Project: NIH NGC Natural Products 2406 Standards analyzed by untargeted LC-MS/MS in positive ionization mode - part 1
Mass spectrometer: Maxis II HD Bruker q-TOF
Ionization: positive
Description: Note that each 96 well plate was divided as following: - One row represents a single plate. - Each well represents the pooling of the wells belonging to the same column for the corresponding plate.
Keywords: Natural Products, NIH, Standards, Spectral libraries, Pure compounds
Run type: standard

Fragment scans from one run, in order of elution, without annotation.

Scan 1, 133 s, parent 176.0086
76.9955, 51
77.9856, 53
85.9595, 73
85.9827, 75
86.0033, 249
86.9886, 93
89.9926, 55
95.0079, 999
95.9989, 101
104.0138, 791
106.9990, 33
107.9872, 51
109.9836, 41
116.0052, 350
116.1140, 23
119.8431, 54
125.0120, 29
136.9992, 68
155.0083, 57

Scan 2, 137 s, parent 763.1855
151.0374, 23
191.0698, 440
192.0738, 45
217.0856, 27
235.0957, 999
236.0990, 132

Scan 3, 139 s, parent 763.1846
146.8659, 20
163.0328, 21
191.0694, 383
192.0712, 32
217.0840, 36
235.0963, 999
236.1009, 143

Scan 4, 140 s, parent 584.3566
87.0437, 205
89.0586, 999
95.0544, 107
119.0458, 120
133.0839, 855
137.0562, 177
149.0667, 108
177.1118, 261
178.1136, 114
191.0719, 113
199.0973, 131
233.0651, 127
235.0973, 142
239.1456, 200
251.0925, 111
276.1511, 115
280.1211, 105
327.1976, 145
329.1815, 133
331.1748, 193
345.1318, 117
391.2246, 156
415.2653, 121
460.2579, 187
463.2527, 109
503.3165, 140
567.3371, 180
567.8494, 118

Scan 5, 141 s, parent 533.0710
153.0198, 23
321.0362, 54
347.0463, 30
363.0546, 23
375.0519, 56
376.0483, 23
402.0343, 170
403.0423, 111
404.0458, 21
430.0312, 53
431.0380, 723
432.0431, 163
446.0600, 23
455.0416, 46
473.0495, 781
474.0539, 173
515.0591, 999
516.0677, 350
533.0712, 148

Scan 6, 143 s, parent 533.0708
153.0152, 45
321.0327, 68
322.0677, 21
323.0419, 26
341.0502, 30
347.0249, 46
363.0493, 30
364.0500, 31
369.0394, 27
375.0499, 133
387.0447, 24
402.0352, 215
403.0439, 55
404.0418, 21
413.0316, 25
427.0509, 24
431.0379, 883
432.0395, 161
455.0325, 26
473.0508, 791
474.0543, 104
491.0765, 21
492.0587, 24
514.0853, 22
514.9713, 21
515.0590, 999
516.0674, 202
533.0694, 162

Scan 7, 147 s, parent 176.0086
76.9974, 21
81.9879, 23
86.0021, 313
86.9931, 25
88.0007, 22
92.9396, 35
95.0089, 999
95.9816, 30
96.0020, 138
99.0044, 57
100.9806, 24
104.0135, 670
105.0118, 42
106.9990, 39
116.0052, 186
120.9684, 28
125.0109, 81
146.0056, 80

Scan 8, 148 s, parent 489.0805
153.0180, 70
240.0427, 23
252.0390, 20
253.0486, 155
254.0550, 39
295.0627, 30
331.0574, 70
337.0643, 27
359.0484, 32
377.0687, 43
386.0437, 37
387.0555, 58
405.0146, 51
405.0621, 999
406.0637, 204
429.0667, 55
447.0749, 745
448.0779, 142
489.0842, 320

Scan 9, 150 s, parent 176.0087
76.9938, 61
77.9913, 52
78.0113, 50
79.0221, 29
82.9197, 33
86.0033, 493
86.0696, 43
86.9810, 40
86.9944, 76
95.0077, 999
96.0006, 105
96.9938, 34
99.0037, 32
100.0352, 40
100.9792, 57
104.0133, 349
105.0082, 33
107.0082, 54
116.0041, 231
116.0704, 55
125.0109, 272
136.9997, 26
146.0074, 39

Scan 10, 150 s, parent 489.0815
153.0188, 35
252.0414, 21
253.0468, 142
254.0503, 30
332.0642, 23
338.0740, 26
349.0693, 22
377.0638, 24
387.0527, 36
404.9879, 49
405.0605, 999
406.0612, 226
407.0728, 23
429.0710, 28
447.0706, 561
448.0744, 136
489.0833, 282

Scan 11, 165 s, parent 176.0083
77.9249, 22
79.0360, 27
86.0019, 367
86.0678, 36
86.9984, 53
87.9286, 24
87.9958, 37
92.1149, 32
95.0082, 999
95.9987, 175
104.0127, 500
107.9887, 30
109.1105, 37
116.0038, 267
118.9459, 27
125.0078, 122
129.0093, 25
146.0021, 23

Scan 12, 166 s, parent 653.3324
79.0416, 42
80.9663, 26
105.0432, 20
106.0283, 623
107.0295, 58
134.0542, 36
135.0560, 58
136.0555, 76
137.0595, 35
240.0862, 105
241.0951, 999
242.0964, 64
259.1038, 419
260.1032, 26
309.1570, 71
327.1686, 944
328.1694, 87

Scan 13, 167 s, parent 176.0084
76.9951, 32
79.0190, 42
86.0019, 202
86.0769, 38
86.9935, 79
94.9710, 23
95.0088, 999
95.0379, 56
95.9970, 122
97.0029, 34
99.0009, 34
100.9374, 57
104.0139, 818
107.0032, 103
116.0044, 163
117.9990, 47
125.0120, 113
136.9972, 47
138.9731, 56
146.0068, 35
161.1204, 29

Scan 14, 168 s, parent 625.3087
106.0280, 193
129.0670, 57
131.0492, 999
132.0528, 203
134.0548, 58
135.0414, 50
136.0234, 51
147.0444, 52
150.0901, 139
172.9785, 59
191.0321, 73
241.1013, 187
242.0970, 53
272.0247, 83
274.0168, 51
278.1880, 54
280.1306, 527
288.0262, 62
317.2317, 72
326.1598, 58
327.1656, 203
328.1346, 69
336.0182, 48
354.0975, 59
392.2263, 111
403.0403, 57
423.1796, 79
609.2239, 56

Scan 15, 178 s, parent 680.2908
83.0495, 185
133.0637, 171
161.0581, 382
163.0757, 140
183.0794, 188
211.0743, 121
217.0795, 139
227.0676, 152
241.0860, 184
243.1000, 148
253.0901, 147
271.0964, 305
287.0901, 199
289.1059, 999
290.1097, 159
301.1040, 133
309.0736, 169
343.1323, 112
347.1198, 121
349.1327, 140
366.1346, 124
371.1494, 157
465.1685, 130
485.1634, 134
497.1734, 161
527.2014, 204
545.2047, 233
627.2429, 235

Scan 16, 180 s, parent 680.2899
161.0616, 495
163.0774, 184
183.0793, 274
198.1012, 169
211.0764, 296
221.1037, 219
241.0833, 235
259.0937, 230
263.0939, 197
271.0972, 466
278.1356, 166
283.1042, 184
287.0937, 422
288.0952, 185
289.1047, 999
297.1356, 188
309.0729, 532
317.1180, 167
319.1201, 305
389.1435, 224
405.1295, 199
427.1729, 191
465.1542, 356
468.1776, 165
485.1897, 224
509.1717, 211
549.2100, 170
627.2517, 442

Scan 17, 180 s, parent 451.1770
79.0217, 999
109.0287, 83
121.0689, 127
133.1006, 73
137.0575, 413
147.0414, 203
151.0733, 120
163.0381, 133
165.0226, 62
183.0271, 70
194.0245, 114
200.0493, 86
205.0878, 99
237.0946, 107
243.0900, 92
269.0799, 217
286.0709, 132
295.1348, 92
356.1575, 60
392.1912, 48
447.1246, 97

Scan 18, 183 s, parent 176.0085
74.9737, 23
86.0041, 292
86.9925, 113
87.9899, 42
90.9444, 20
91.0182, 33
91.8612, 20
95.0089, 999
95.9981, 101
104.0139, 508
107.0014, 50
107.9891, 25
108.9920, 35
110.9992, 27
116.0058, 294
117.0076, 53
118.9923, 26
125.0107, 148
138.9725, 40
146.0079, 105

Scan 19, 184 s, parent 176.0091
75.0648, 42
77.0001, 28
77.9858, 32
79.0215, 42
85.9784, 61
86.0028, 274
87.9973, 37
95.0090, 999
95.1101, 23
95.9991, 126
97.9979, 29
98.9815, 29
104.0148, 503
105.0101, 72
106.9817, 44
109.9880, 66
116.0076, 313
118.0026, 26
118.9922, 35
125.0114, 122
137.0024, 23
146.0044, 31

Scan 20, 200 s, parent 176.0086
77.9836, 55
86.0023, 181
86.0876, 86
86.9955, 118
94.9842, 42
95.0090, 650
95.9972, 187
97.9930, 82
104.0132, 999
105.0189, 40
106.9995, 31
109.0235, 35
109.9878, 55
116.0048, 316
120.9917, 33
125.0101, 179
137.0041, 108
155.9372, 32

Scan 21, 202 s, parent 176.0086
76.9970, 25
77.9870, 53
84.9752, 31
86.0028, 233
86.9945, 23
87.0688, 27
94.9777, 24
95.0085, 999
96.0073, 98
100.9619, 42
103.9947, 28
104.0128, 173
105.0149, 41
106.9546, 21
106.9987, 24
116.0049, 178
125.0094, 130
134.0130, 22
137.0055, 27
146.0087, 81

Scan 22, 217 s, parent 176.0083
86.0033, 691
86.9964, 115
91.0551, 59
95.0084, 999
95.9966, 228
99.0865, 48
103.0539, 319
104.0139, 489
104.9906, 41
105.0124, 77
108.9975, 150
116.0059, 519
125.0106, 156
131.0482, 279
132.0526, 65
134.0699, 41
146.0056, 167
146.0740, 143

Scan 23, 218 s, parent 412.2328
91.0525, 40
121.0645, 999
122.0678, 44
144.0552, 93
145.0630, 25
147.0811, 152
158.0730, 45
159.0792, 133
173.0959, 95
215.1436, 97

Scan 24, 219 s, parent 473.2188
79.0221, 244
91.0522, 72
106.0735, 46
107.0441, 53
119.0554, 74
121.0637, 999
121.1010, 52
133.1018, 46
134.9710, 54
144.0555, 116
147.0793, 56
163.0378, 260
187.0999, 60
215.0739, 46
215.1405, 208
223.1175, 52
225.1602, 46
257.0809, 46
269.2191, 54
275.1461, 65
275.1745, 68
335.1802, 44
335.2412, 56
341.1645, 55
344.0600, 56
365.2050, 55
395.2162, 54
413.3105, 44

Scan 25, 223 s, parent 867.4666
81.0713, 101
107.0840, 124
109.1007, 169
119.0849, 145
133.1006, 134
135.1155, 126
161.1317, 211
163.0375, 859
163.1437, 106
164.0438, 93
165.0190, 176
178.1649, 85
183.0261, 93
203.1768, 323
204.1790, 108
213.0565, 182
215.0663, 197
269.0747, 278
365.2096, 999
366.2119, 200
383.2213, 701
384.2091, 107
425.2387, 162
427.2821, 312
428.2819, 124
443.2453, 127
463.2072, 581
464.2046, 116

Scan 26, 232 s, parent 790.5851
75.0450, 118
111.0443, 107
117.0915, 227
157.1258, 217
159.1019, 91
167.0334, 107
175.1351, 999
176.1345, 91
189.0426, 114
207.0902, 109
233.1732, 167
291.2115, 174
293.0882, 108
331.0971, 98
365.1888, 87
393.7077, 104
403.1834, 83
405.1953, 85
407.3041, 120
409.1319, 111
425.3182, 131
463.2128, 88
465.2214, 89
471.0894, 101
507.3276, 84
628.2962, 86
773.5391, 103
790.5833, 754

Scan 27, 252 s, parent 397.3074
76.0395, 97
85.0873, 77
105.0698, 102
109.0998, 104
120.0835, 115
128.1064, 51
130.0767, 95
133.0583, 213
135.1126, 106
137.0947, 57
145.0114, 131
149.1322, 161
151.1465, 74
157.0183, 64
157.1504, 92
163.0357, 187
169.1467, 111
176.0485, 57
265.2509, 182
277.2535, 84
294.2803, 999
295.2758, 187
310.3092, 129
322.2732, 548
323.2733, 77

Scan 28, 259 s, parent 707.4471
81.0691, 72
203.1863, 32
214.0990, 97
215.1058, 217
216.1060, 52
227.1216, 27
274.0917, 20
279.8831, 20
283.1696, 56
351.0638, 33
351.2331, 999
352.2347, 185
355.2877, 30
357.2205, 71
363.1952, 26

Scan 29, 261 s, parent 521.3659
79.0228, 167
81.0688, 49
93.0702, 56
97.0624, 48
112.0788, 50
123.0722, 47
126.0234, 49
137.1299, 85
139.1266, 71
147.1161, 63
148.1262, 49
157.1016, 103
163.0376, 57
173.1355, 47
183.0987, 59
202.1308, 51
229.1965, 50
267.0482, 51
297.2156, 57
312.2831, 46
331.2100, 68
379.1996, 63
430.9100, 48
443.3543, 999
444.2756, 48
444.3618, 124
447.2840, 67
505.3307, 94

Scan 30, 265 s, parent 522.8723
97.0613, 248
99.0846, 210
125.0607, 232
129.0733, 231
151.0350, 257
155.0306, 298
175.1302, 154
176.0782, 149
186.0456, 152
186.1223, 596
215.1414, 492
216.1093, 151
221.1500, 144
267.0677, 222
284.2358, 173
286.2173, 134
293.0959, 162
313.2103, 164
316.1625, 159
331.2057, 427
359.0110, 132
371.2234, 277
389.2464, 999
390.2550, 481
427.3052, 190
447.2996, 895
448.2906, 280
464.3070, 134

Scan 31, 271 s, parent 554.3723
81.9538, 12
105.0467, 12
123.1154, 11
179.0576, 10
193.1594, 15
251.0502, 7
251.1061, 6
255.1497, 6
273.1574, 8
311.2309, 6
335.2314, 9
343.0451, 6
449.3062, 7
462.1356, 15
537.1895, 9
550.9536, 11
551.8204, 11
554.3719, 999

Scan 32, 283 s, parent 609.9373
81.0179, 125
97.0272, 121
99.0793, 231
117.0882, 326
119.0870, 161
157.0989, 202
157.1203, 126
175.1333, 131
186.1261, 368
215.1425, 598
233.1695, 206
273.1888, 242
313.2014, 386
331.2064, 247
371.2416, 290
387.2324, 162
389.2503, 909
390.2485, 165
429.2829, 148
445.2731, 386
447.2936, 999
487.3082, 194
503.3173, 136
505.3302, 800
506.3354, 393
507.3611, 277
561.3561, 159
563.3815, 603

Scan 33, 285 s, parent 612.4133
90.0645, 15
93.0701, 10
131.0389, 10
139.0729, 16
147.1177, 12
161.8961, 20
163.0691, 8
175.1107, 9
183.1756, 13
217.1929, 11
229.2185, 14
256.1783, 9
256.3010, 16
287.2593, 13
291.1577, 7
291.2176, 7
316.1872, 9
332.2060, 11
335.0497, 7
379.2280, 8
389.2459, 8
403.3526, 8
450.4856, 13
563.3800, 14
566.4039, 8
599.6240, 10
608.3669, 15
612.4166, 999

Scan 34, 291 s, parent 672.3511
123.0448, 373
133.0657, 200
135.0442, 999
136.0457, 73
137.0596, 129
145.0998, 50
147.1135, 87
149.0602, 260
157.1042, 122
175.1101, 748
187.1126, 65
193.1228, 198
205.1217, 550
206.1245, 92
217.1180, 110
255.1044, 58
259.0982, 52
327.1533, 50
341.1753, 92
451.2053, 77
463.2233, 132
465.2312, 152
477.2266, 122
531.2822, 85
533.2972, 151
545.2890, 67
634.4388, 59
655.3269, 162

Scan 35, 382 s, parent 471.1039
116.0513, 429
116.1176, 17
121.0650, 21
172.1128, 678
183.1030, 23
189.0516, 38
204.0871, 21
206.0838, 17
208.0758, 46
241.9639, 22
286.0278, 36
333.3157, 28
370.8936, 30
381.0425, 29
424.8118, 28
430.1561, 33
471.0991, 999

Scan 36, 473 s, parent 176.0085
76.9964, 35
86.0028, 339
86.9931, 68
94.9817, 49
95.0084, 999
95.9996, 93
104.0131, 693
105.0157, 20
107.0024, 31
116.0052, 235
125.0102, 120
126.0021, 20
146.0059, 79

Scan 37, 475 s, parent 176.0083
76.9985, 36
77.9862, 21
86.0023, 245
86.9928, 44
95.0087, 999
96.0006, 181
97.0006, 31
97.9954, 51
104.0137, 531
105.0103, 26
106.9990, 53
109.9863, 25
113.0153, 26
116.0050, 312
125.0105, 171
126.0106, 34
136.9997, 23
146.0062, 51

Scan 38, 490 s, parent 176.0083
77.9900, 85
78.9801, 42
86.0057, 239
86.9922, 44
89.9872, 30
95.0088, 999
95.9998, 164
97.0045, 26
98.9673, 30
100.9836, 36
104.0141, 507
104.0862, 28
106.9985, 31
108.0093, 32
109.9865, 24
113.8591, 21
116.0049, 160
116.0622, 22
118.0007, 29
125.0090, 63
146.0040, 121
155.0119, 33
171.0027, 22

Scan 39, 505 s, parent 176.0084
74.9764, 26
76.9956, 59
78.0154, 38
86.0001, 87
86.9932, 216
90.1138, 35
95.0085, 999
95.1292, 31
95.9995, 106
104.0133, 660
116.0053, 232
118.9923, 31
125.0108, 165
146.0083, 94
